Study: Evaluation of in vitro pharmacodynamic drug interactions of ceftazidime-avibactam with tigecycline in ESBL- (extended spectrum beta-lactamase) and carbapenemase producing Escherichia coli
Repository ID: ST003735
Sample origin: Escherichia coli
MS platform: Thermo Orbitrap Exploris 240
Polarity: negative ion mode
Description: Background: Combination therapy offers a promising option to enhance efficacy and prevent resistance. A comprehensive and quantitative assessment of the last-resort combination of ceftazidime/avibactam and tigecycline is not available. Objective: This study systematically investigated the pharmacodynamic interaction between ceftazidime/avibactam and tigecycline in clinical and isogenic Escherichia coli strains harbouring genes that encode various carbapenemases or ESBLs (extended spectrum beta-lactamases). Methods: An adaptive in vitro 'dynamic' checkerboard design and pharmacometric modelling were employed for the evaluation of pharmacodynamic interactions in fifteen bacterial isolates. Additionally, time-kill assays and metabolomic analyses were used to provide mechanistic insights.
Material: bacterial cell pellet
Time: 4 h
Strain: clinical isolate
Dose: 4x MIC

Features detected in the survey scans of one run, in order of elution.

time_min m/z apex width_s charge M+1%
7.01 163.8406 1.7e5 5 - -
7.01 165.8376 1.7e5 5 - -
7.01 190.8595 9.7e4 7 - -
7.02 89.0245 5.4e5 4 - -
7.02 127.0015 1.9e5 94 - -
7.02 286.9122 1.2e5 4 - -
7.02 235.9538 8.4e4 17 - -
7.04 291.0989 1.2e5 5 1 15
7.05 156.9911 6.4e5 4 - -
7.05 158.9394 1.2e5 26 - -
7.07 61.0181 1.9e6 3 - -
7.07 318.1574 1.2e5 4 1 22
7.08 89.0245 5.6e5 3 - -
7.09 61.0183 2.0e6 4 - -
7.09 171.8345 3.1e5 6 - -
7.09 179.0383 1.1e5 4 - -
7.09 187.0101 9.5e4 23 1 17
7.10 156.9911 7.6e5 3 1 5
7.14 137.1047 4.7e5 8 - -
7.15 257.1146 1.0e5 4 1 15
7.16 89.0246 6.1e5 6 - -
7.16 267.1465 2.6e5 13 1 15
7.17 61.0182 2.2e6 6 - -
7.17 196.0594 1.7e5 11 1 11
7.17 256.0680 9.8e4 10 - -
7.19 146.9662 9.7e5 10 - -
7.19 156.9911 8.5e5 6 - -
7.19 251.9178 2.0e5 10 1 7
7.19 201.0762 1.6e5 11 - -
7.20 61.0183 2.1e6 2 - -
7.20 247.9232 5.0e5 10 1 7
7.20 194.8779 8.5e4 12 - -
7.21 217.0033 1.5e6 19 1 8
7.21 121.0887 1.2e6 3 - -
7.21 254.9369 5.5e5 10 1 9
7.21 252.9400 4.6e5 10 - -
7.21 171.8345 4.6e5 6 - -
7.21 234.9761 2.5e5 16 - -
7.21 130.0875 1.8e5 44 1 13
7.21 258.9327 1.2e5 8 - -
7.21 244.9655 1.1e5 16 - -
7.22 249.9202 5.6e5 10 1 8
7.22 277.1196 2.1e5 5 1 16
7.22 253.9160 1.4e5 8 - -
7.22 261.0847 1.3e5 11 1 14
7.22 60.0192 1.1e5 4 - -
7.23 173.8315 5.2e5 13 - -
7.23 179.0384 1.4e5 10 - -
7.23 118.0697 1.3e5 11 - -
7.24 197.8524 9.2e5 15 1 8
7.24 240.9699 3.4e5 15 - -
7.24 242.9667 1.8e5 15 1 17
7.24 199.0727 1.5e5 5 - -
7.24 283.0288 9.7e4 15 - -
7.25 195.8555 7.8e5 16 - -
7.25 202.0265 2.5e5 19 1 19
7.25 201.8484 1.5e5 13 - -
7.25 236.9715 9.6e4 18 - -
7.27 137.1047 4.4e5 35 - -
7.27 235.9739 4.1e5 18 - -
7.27 247.9439 1.9e5 6 - -
7.28 187.8612 2.5e5 5 - -
7.28 123.9023 2.2e5 21 - -
7.28 365.8959 2.1e5 3 - -
7.28 367.8931 2.0e5 3 - -
7.28 242.9272 1.8e5 6 - -
7.28 249.9410 1.4e5 4 - -
7.28 244.9242 1.3e5 5 - -
7.28 297.8692 1.2e5 6 - -
7.29 201.8022 4.8e5 4 - -
7.29 193.8158 3.1e5 4 - -
7.29 261.8925 2.1e5 6 - -
7.29 189.8583 1.6e5 5 - -
7.29 158.9892 8.1e4 17 - -
7.30 132.8680 1.1e6 6 - -
7.30 153.8690 8.3e5 3 - -
7.30 155.8659 5.9e5 4 - -
7.30 134.8650 5.3e5 26 - -
7.30 134.8663 3.4e5 13 - -
7.30 136.8634 2.7e5 19 - -
7.30 157.8629 1.2e5 4 - -
7.31 136.8919 4.5e5 31 - -
7.31 175.8285 4.0e5 8 - -
7.31 190.8595 2.0e5 4 - -
7.31 192.8565 1.1e5 5 - -
7.31 154.8689 7.7e4 5 - -
7.32 176.8263 1.7e6 8 - -
7.32 153.8688 8.6e5 6 - -
7.32 229.0832 5.0e5 6 1 11
7.32 178.8233 1.9e5 7 - -
7.32 204.0879 1.1e5 4 - -
7.32 171.8317 9.1e4 4 - -
7.33 255.8223 1.8e6 3 - -
7.33 257.8194 1.7e6 3 - -
7.33 167.8347 1.7e6 6 1 10
7.33 174.8272 1.6e6 6 - -
7.33 159.9056 7.5e5 2 - -
7.33 161.8425 6.7e5 7 - -
7.33 259.8163 5.4e5 4 - -
7.33 189.8616 4.0e5 3 - -
7.33 219.8456 2.3e5 4 - -
7.33 263.8896 2.0e5 6 - -
7.33 119.9472 1.9e5 12 - -
7.33 135.8950 1.6e5 30 - -
7.33 191.8588 1.4e5 4 - -
7.33 299.8663 1.3e5 6 - -
7.33 258.8191 1.3e5 3 - -
7.33 331.1499 1.2e5 4 - -
7.33 256.8221 1.2e5 3 - -
7.33 253.8271 1.1e5 3 - -
7.33 206.9747 1.0e5 5 - -
7.33 191.8566 1.0e5 4 - -
7.33 214.9929 9.0e4 5 - -
7.33 213.8799 8.1e4 6 - -
7.33 116.9287 8.0e4 3 - -
7.34 166.8352 1.2e6 3 1 17
7.34 159.8454 5.7e5 26 - -
7.34 194.9061 3.5e5 5 - -
7.34 186.9249 2.5e5 4 - -
7.34 221.8426 1.6e5 3 - -
7.34 212.9957 1.2e5 4 - -
7.34 161.9030 1.0e5 6 - -
7.35 114.0562 1.0e6 9 - -
7.35 179.9558 1.6e5 8 - -
7.35 207.9789 1.3e5 3 - -
7.35 203.1039 8.1e4 4 - -
7.36 134.8948 1.4e6 3 - -
7.36 171.8345 1.2e6 7 - -
7.36 152.9368 2.8e5 29 - -
7.37 257.1145 7.5e5 6 1 13
7.40 154.9339 2.1e5 29 - -
7.40 133.8872 1.2e5 10 - -
7.42 60.0173 2.2e6 6 - -
7.42 94.9252 7.6e5 8 - -
7.43 170.8362 2.1e5 2 - -
7.43 144.8699 1.9e5 12 - -
7.43 134.8838 1.6e5 9 - -
7.44 330.9192 1.3e6 15 1 25
7.44 312.9086 1.0e6 16 - -
7.44 276.9317 5.5e5 15 - -
7.44 232.9248 5.2e5 17 - -
7.44 329.9229 3.7e5 14 - -
7.44 336.8987 2.4e5 17 1 30
7.44 311.9122 2.4e5 16 - -
7.44 440.9924 9.3e4 14 - -
7.44 292.9460 8.8e4 13 - -
7.44 434.8932 8.6e4 13 - -
7.45 288.9091 2.6e5 19 - -
7.45 166.9840 1.8e5 14 - -
7.45 146.8670 1.7e5 18 - -
7.45 169.8317 1.6e5 27 - -
7.45 275.9354 1.5e5 15 - -
7.45 250.9453 1.3e5 16 - -
7.45 380.9059 1.3e5 14 1 27
7.45 302.9282 8.9e4 13 - -
7.45 277.9314 8.9e4 16 - -
7.45 364.8898 8.7e4 17 - -
7.46 130.9574 9.3e4 18 - -
7.48 167.8346 1.4e6 22 - -
7.48 210.9318 1.2e6 21 - -
7.48 94.9252 1.2e6 5 - -
7.48 258.9212 7.7e5 14 - -
7.48 286.9122 6.5e5 19 - -
7.48 128.0355 5.9e5 2 - -
7.48 332.9163 5.3e5 15 - -
7.48 314.9056 4.3e5 17 - -
7.48 300.9682 3.9e5 18 - -
7.48 313.9086 2.1e5 16 - -
7.48 199.9541 1.4e5 14 - -
7.48 174.9644 1.3e5 9 - -
7.48 211.9316 1.0e5 9 - -
7.49 198.9545 1.5e6 14 - -
7.49 92.9281 1.5e6 14 - -
7.49 293.1761 1.1e6 23 1 18
7.49 166.8357 6.9e5 9 - -
7.49 161.8425 6.3e5 21 - -
7.49 282.0068 5.1e5 11 1 11
7.49 278.9751 3.4e5 14 - -
7.49 220.9712 3.1e5 20 - -
7.49 329.1529 2.5e5 14 - -
7.49 234.9312 2.1e5 13 - -
7.49 257.9249 1.9e5 13 - -
7.49 222.9682 1.5e5 16 - -
7.49 277.9780 1.4e5 13 - -
7.49 241.0015 1.3e5 13 - -
7.49 253.9419 1.2e5 14 - -
7.49 236.1056 1.1e5 14 - -
7.49 251.9813 1.0e5 9 - -
7.50 250.9817 8.5e5 14 - -
7.50 172.9581 8.1e5 15 - -
7.50 197.9581 3.6e5 14 - -
7.50 215.0330 3.5e5 14 1 11
7.50 197.0569 3.0e5 5 - -
7.50 313.9601 2.6e5 8 - -
7.50 154.9476 2.5e5 14 - -
7.50 275.9817 2.2e5 16 - -
7.50 315.9566 2.1e5 8 - -
7.50 319.0079 1.6e5 11 - -
7.50 70.9462 1.4e5 12 - -
7.50 431.1273 1.3e5 8 - -
7.50 328.1688 1.1e5 10 1 24
7.50 233.9244 1.1e5 15 - -
7.50 368.0383 1.0e5 7 - -
7.50 317.9528 9.8e4 8 - -
7.50 301.9679 8.0e4 14 - -
7.51 314.9579 1.0e6 7 - -
7.51 276.9781 8.8e5 16 - -
7.51 316.9549 6.2e5 7 - -
7.51 252.9788 3.3e5 14 - -
7.51 260.0194 2.9e5 7 - -
7.51 254.9388 2.2e5 14 - -
7.51 321.9508 2.0e5 6 - -
7.51 196.9945 2.0e5 14 - -
7.51 241.0307 2.0e5 9 1 14
7.51 300.0409 1.4e5 6 - -
7.51 175.0014 1.3e5 9 - -
7.51 299.9719 9.5e4 18 - -
7.51 166.0545 8.7e4 11 - -
7.52 252.9418 5.7e5 14 - -
7.52 133.0522 4.4e5 3 - -
7.52 209.9344 2.9e5 21 - -
7.52 173.0044 2.8e5 11 - -
7.52 203.1039 2.1e5 6 - -
7.52 251.9453 1.7e5 13 - -
7.52 169.0604 1.6e5 6 - -
7.52 222.9909 1.4e5 13 - -
7.52 323.9484 1.1e5 5 - -
7.52 306.0768 1.0e5 18 - -
7.52 267.1464 9.5e4 9 - -
7.52 216.0434 9.0e4 6 - -
7.52 328.9592 9.0e4 14 - -
7.52 246.0426 8.6e4 7 - -
7.52 221.1548 8.3e4 16 - -
7.53 180.0668 1.6e6 7 1 10
7.53 222.0636 8.3e5 7 - -
7.53 185.0836 5.5e5 7 - -
7.53 224.0606 2.9e5 7 - -
7.53 244.0454 2.6e5 7 - -
7.53 319.9540 1.6e5 4 - -
7.53 217.0300 1.2e5 13 - -
7.53 318.9518 1.2e5 7 - -
7.53 262.0166 1.2e5 8 - -
7.53 280.9379 1.1e5 13 - -
7.53 308.9377 1.0e5 8 - -
7.53 276.0570 1.0e5 7 - -
7.53 304.1184 9.2e4 2 - -
7.53 216.9651 8.7e4 13 - -
7.53 247.0937 8.5e4 5 - -
7.54 280.0096 6.3e5 11 - -
7.54 251.1039 1.6e5 4 - -
7.54 164.0122 1.3e5 4 - -
7.54 200.9513 1.1e5 15 - -
7.54 96.9698 9.8e4 21 - -
7.54 310.9348 8.5e4 7 - -
7.55 133.0522 8.7e5 3 - -
7.55 199.0458 2.3e5 11 - -
7.55 96.9222 1.8e5 19 - -
7.55 231.0719 1.7e5 7 - -
7.55 170.9114 1.3e5 21 - -
7.55 142.9731 7.7e4 11 - -
7.56 128.8923 1.6e6 3 - -
7.56 94.9252 1.1e6 8 - -
7.56 185.0569 4.8e5 5 1 7
7.56 230.0865 2.8e5 6 - -
7.56 277.1195 1.4e5 6 - -
7.57 259.9208 1.3e5 14 - -
7.57 268.9015 1.2e5 16 - -
7.57 173.9577 1.0e5 14 - -
7.57 72.9432 9.5e4 13 - -
7.58 145.0508 1.1e5 10 - -
7.58 333.9160 1.0e5 16 - -
7.59 117.0195 1.2e6 6 - -
7.60 128.8923 2.2e6 4 - -
7.62 224.0405 4.6e5 3 - -
7.62 302.0179 1.3e5 4 - -
7.62 223.0442 1.1e5 3 - -
7.62 287.9117 8.7e4 18 - -
7.63 132.8680 6.6e5 9 - -
7.63 183.9307 1.9e5 2 - -
7.63 212.9287 8.0e4 4 - -
7.64 164.8398 1.9e6 9 - -
7.65 170.0921 5.3e5 24 1 4
7.65 249.1265 1.8e5 5 - -
7.65 185.9277 1.5e5 3 - -
7.65 217.0199 1.1e5 14 - -
7.66 89.0245 8.8e5 27 - -
7.66 173.8314 6.8e5 10 1 17
7.66 189.8616 1.0e5 8 - -
7.67 141.0171 1.1e6 4 - -
7.67 180.0879 4.1e5 6 1 8
7.67 259.8163 4.1e5 6 - -
7.67 158.8470 3.6e5 12 - -
7.67 240.9698 1.1e5 11 - -
7.67 181.9529 9.7e4 8 - -
7.68 257.8193 1.3e6 6 - -
7.68 255.8223 1.3e6 6 - -
7.68 219.8455 2.6e5 5 - -
7.68 221.8426 1.6e5 6 - -
7.68 202.0264 1.5e5 10 - -
7.68 206.9747 1.4e5 6 - -
7.68 261.8925 1.3e5 6 - -
7.68 167.8368 1.2e5 13 - -
7.68 234.9760 1.2e5 9 - -
7.68 146.0461 1.0e5 4 - -
7.68 263.8896 9.7e4 6 - -
7.68 297.8694 9.7e4 4 - -
7.68 256.8220 8.9e4 6 - -
7.68 253.8269 8.4e4 5 - -
7.69 61.0182 1.7e6 4 - -
7.69 134.8948 1.1e6 9 - -
7.69 217.0032 6.4e5 10 1 7
7.69 186.9248 3.2e5 6 - -
7.69 156.9911 2.9e5 10 - -
7.69 265.0751 2.3e5 10 1 10
7.69 136.8634 2.1e5 13 - -
7.69 169.8340 1.3e5 9 - -
7.69 132.9004 8.7e4 9 - -
7.69 299.8664 7.9e4 5 - -
7.70 141.0171 1.1e6 5 1 5
7.70 166.8368 5.2e5 14 - -
7.70 235.9739 1.5e5 9 - -
7.71 164.8398 2.2e6 6 - -
7.71 159.9057 1.0e6 9 1 10
7.71 166.8352 7.7e5 14 - -
7.73 61.0182 1.8e6 7 - -
7.73 179.9557 1.7e5 9 1 22
7.73 174.8397 1.0e5 9 - -
7.73 170.8389 8.6e4 4 - -
7.74 276.9781 3.0e5 6 - -
7.74 194.9060 2.2e5 10 - -
7.74 224.0405 1.4e5 6 - -
7.74 278.9751 1.1e5 6 - -
7.76 60.0173 2.1e6 3 - -
7.76 312.9086 4.5e5 6 1 22
7.76 300.9682 1.4e5 6 1 23
7.76 199.0727 1.1e5 5 - -
7.77 128.8923 2.0e6 8 - -
7.77 92.9281 9.3e5 11 - -
7.77 172.9581 2.8e5 17 - -
7.77 134.8838 1.3e5 8 - -
7.77 172.8425 1.1e5 9 - -
7.77 275.9817 8.2e4 6 - -
7.78 133.0523 1.9e5 4 - -
7.78 331.9193 1.5e5 6 - -
7.79 117.0195 1.8e6 2 - -
7.80 60.0173 1.7e6 6 - -
7.80 198.9545 7.1e5 16 - -
7.80 241.0832 9.0e4 4 - -
7.81 133.0522 2.7e5 2 - -
7.81 129.0388 1.8e5 10 - -
7.83 70.9462 1.7e5 8 - -
7.84 72.9432 1.4e5 8 - -
7.84 142.9731 9.8e4 9 - -
7.84 140.9761 9.1e4 10 - -
7.85 159.0665 1.8e5 11 1 9
7.85 201.1134 1.1e5 11 - -
7.86 133.0523 3.7e5 6 1 5
7.86 145.0508 3.4e5 9 1 6
7.86 173.0821 3.0e5 11 - -
7.86 98.0249 1.3e5 21 - -
7.86 99.0089 1.2e5 11 - -
7.86 112.9994 1.0e5 16 - -
7.87 112.9858 4.0e5 15 - -
7.87 187.0978 3.5e5 12 - -
7.87 121.0329 1.0e5 9 - -
7.87 215.1290 8.9e4 11 - -
7.88 60.0174 9.1e5 2 - -
7.88 131.0351 3.7e5 9 1 7
7.88 116.0355 3.5e5 12 1 6
7.88 102.0198 1.4e5 11 - -
7.89 73.0296 7.0e5 9 1 3
7.89 105.0195 1.4e5 10 - -
7.89 129.0195 8.4e4 14 - -
7.90 162.9826 8.2e4 15 - -
7.91 142.0512 1.1e5 16 - -
7.92 258.9212 4.2e5 8 - -
7.92 276.9318 3.3e5 14 - -
7.92 88.0041 2.1e5 13 - -
7.92 197.9582 1.9e5 15 - -
7.92 336.8989 1.1e5 9 - -
7.92 275.9354 9.3e4 14 - -
7.92 185.0506 9.2e4 7 - -
7.93 128.8923 1.9e6 7 - -
7.93 132.8865 7.2e5 4 - -
7.93 330.9193 7.1e5 6 1 23
7.93 94.9252 6.9e5 7 - -
7.93 75.0088 5.2e5 14 - -
7.93 252.9418 2.7e5 16 - -
7.93 314.9056 2.0e5 7 - -
7.93 329.9230 1.6e5 7 - -
7.93 257.9250 1.2e5 7 - -
7.93 254.9388 9.2e4 16 - -
7.93 234.9313 8.1e4 16 - -
7.94 171.8344 2.1e5 5 - -
7.94 147.0680 9.2e4 12 - -
7.94 151.0264 8.5e4 12 - -
7.95 89.0245 1.3e6 11 - -
7.95 286.9122 3.0e5 6 - -
7.95 250.9818 2.4e5 5 - -
7.95 209.9345 1.3e5 6 1 22
